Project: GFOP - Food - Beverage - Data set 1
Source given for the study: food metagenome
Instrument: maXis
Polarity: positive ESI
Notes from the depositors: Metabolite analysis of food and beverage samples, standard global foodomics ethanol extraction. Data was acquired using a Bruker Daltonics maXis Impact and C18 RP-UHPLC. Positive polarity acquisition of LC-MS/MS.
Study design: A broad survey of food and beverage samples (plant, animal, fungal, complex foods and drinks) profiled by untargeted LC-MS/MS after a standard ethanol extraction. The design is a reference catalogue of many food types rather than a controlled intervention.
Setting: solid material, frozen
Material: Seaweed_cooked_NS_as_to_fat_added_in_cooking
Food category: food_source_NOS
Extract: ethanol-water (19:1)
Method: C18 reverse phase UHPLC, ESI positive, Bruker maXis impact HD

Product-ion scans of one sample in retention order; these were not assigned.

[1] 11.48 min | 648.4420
117.0908/1.3
331.2068/1.0
389.2529/1.0
448.2992/1.1
505.3239/1.2
563.3746/1.1
621.4276/1.1
632.0879/2.2
632.4161/1.2
632.7584/1.7
633.0795/1.2
648.4407/100.0

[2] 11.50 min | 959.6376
87.0460/1.9
157.1226/2.9
175.1292/2.1
417.2507/2.0
649.4151/2.7
957.1630/2.7
957.6588/2.4
959.6382/100.0

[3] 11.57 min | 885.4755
583.2531/10.3
584.2561/3.5
629.2276/2.9
630.2391/1.9
883.4508/2.6
885.4805/100.0

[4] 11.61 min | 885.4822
583.2568/11.1
584.2631/3.5
593.2824/2.2
629.2412/5.2
630.2256/1.3
883.4555/1.8
885.4780/100.0

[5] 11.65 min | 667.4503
342.2166/3.2
667.4504/100.0

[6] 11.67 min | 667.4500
481.8059/1.7
651.4338/5.2
651.7651/4.1
652.1155/1.9
665.5327/1.8
667.4475/100.0

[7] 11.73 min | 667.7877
233.1714/1.1
331.2123/1.0
389.2480/1.1
417.2441/0.9
496.3261/1.4
563.3843/1.3
621.4211/1.6
636.0971/1.0
651.4261/2.7
651.7720/3.4
652.1005/1.3
652.4474/1.6
667.7876/100.0

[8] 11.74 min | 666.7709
409.2670/5.1
447.2961/3.2
496.3193/3.2
496.8260/2.9
505.3363/3.5
574.3895/2.8
651.4354/6.0
651.7737/11.2
652.0813/3.0
655.2697/2.9
663.5273/7.2
666.7700/100.0

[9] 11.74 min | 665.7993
371.2435/28.1
417.2411/44.4
438.2867/47.3
475.2972/28.1
481.3024/35.7
505.3273/31.8
583.3864/28.5
651.4380/50.5
651.7683/100.0
652.1060/40.4
663.4381/53.8
663.5172/65.3

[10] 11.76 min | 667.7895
175.1299/1.2
186.1230/0.9
313.2005/1.1
371.2396/1.0
389.2454/0.9
409.2749/1.0
438.2869/1.4
447.2979/0.9
467.3082/1.2
475.2949/1.2
496.3333/1.4
563.3850/1.1
621.4175/0.9
651.4313/1.7
651.7693/2.1
652.1110/0.9
667.7886/100.0

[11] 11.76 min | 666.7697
99.0828/2.6
175.1349/5.3
380.2426/3.2
447.2965/2.8
452.2833/3.4
534.3417/3.2
563.3754/3.3
636.7753/2.8
651.4277/3.2
651.7678/7.1
652.1097/4.5
663.4427/3.8
663.5163/3.7
664.5185/2.9
666.7720/100.0

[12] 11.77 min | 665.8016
371.2391/87.1
380.2424/72.7
409.7670/62.1
447.2831/68.9
505.3386/97.0
621.4194/65.1
651.4304/100.0
651.7734/100.0
663.5120/91.7

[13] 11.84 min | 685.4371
685.4376/100.0

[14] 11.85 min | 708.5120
439.2054/13.7
495.2690/62.0
496.2704/20.1
497.2760/4.1
551.3293/85.9
552.3367/30.5
553.3329/5.3
607.3932/98.4
608.3951/40.6
609.4045/7.9
663.4559/100.0
664.4612/60.3
665.4598/10.5
705.4549/6.4
705.7930/4.5
706.1340/5.2

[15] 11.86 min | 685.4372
685.4376/100.0

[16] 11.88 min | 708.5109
439.1939/7.7
495.2664/57.3
496.2725/21.9
551.3294/77.5
552.3344/38.2
553.3458/5.2
607.3934/100.0
608.3940/40.5
609.4030/12.0
663.4567/72.4
664.4601/32.8
665.4767/5.7
706.1364/4.9
706.4713/9.1

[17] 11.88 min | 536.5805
281.3012/1.7
282.2845/2.2
284.2940/7.8
285.3037/1.4
381.8038/2.3
426.8110/2.3
489.7997/1.4
536.5784/100.0

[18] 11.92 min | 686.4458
423.2591/2.5
533.3306/2.3
670.7805/3.3
671.1222/2.5
671.4471/2.6
671.7776/2.7
683.4341/2.2
686.4493/100.0

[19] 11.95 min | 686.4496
417.2396/1.8
452.2812/1.9
670.7775/3.1
671.1260/3.6
671.4457/3.5
681.5767/1.6
683.4254/1.8
684.4320/1.7
686.4529/100.0

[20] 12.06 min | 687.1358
409.2646/2.3
447.2846/1.9
467.3075/2.5
671.1193/1.5
685.4371/11.7
687.1358/100.0

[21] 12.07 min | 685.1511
409.2698/78.6
670.7849/79.5
671.1297/82.2
683.4413/100.0

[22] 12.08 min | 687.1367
117.0913/2.0
621.4187/1.2
685.4342/9.9
687.1376/100.0

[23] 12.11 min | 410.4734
133.9753/2.8
410.4731/100.0

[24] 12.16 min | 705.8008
394.2476/5.1
452.2914/4.5
669.4356/4.4
686.7910/5.8
690.1287/6.6
690.4669/7.1
705.8021/100.0

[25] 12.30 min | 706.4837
705.4688/41.5
705.8004/32.9
706.1451/100.0
706.4839/76.0
706.7327/2.0
706.8176/55.4

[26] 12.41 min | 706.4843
380.2522/1.3
704.4651/1.3
706.4855/100.0

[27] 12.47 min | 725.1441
685.4395/14.7
686.4447/8.6
706.1481/19.3
706.4937/9.5
706.8145/10.2
707.1534/7.6
709.4847/5.7
710.1436/9.9
725.1471/100.0

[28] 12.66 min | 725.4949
685.4346/15.7
725.4974/100.0

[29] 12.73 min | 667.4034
311.3052/5.7
667.4012/100.0

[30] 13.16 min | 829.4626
184.0730/100.0
185.0771/10.5
198.9746/42.9
226.9523/9.3
829.4593/89.5

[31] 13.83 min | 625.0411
477.9892/4.2
540.0062/10.0
622.0291/100.0
623.0315/17.4
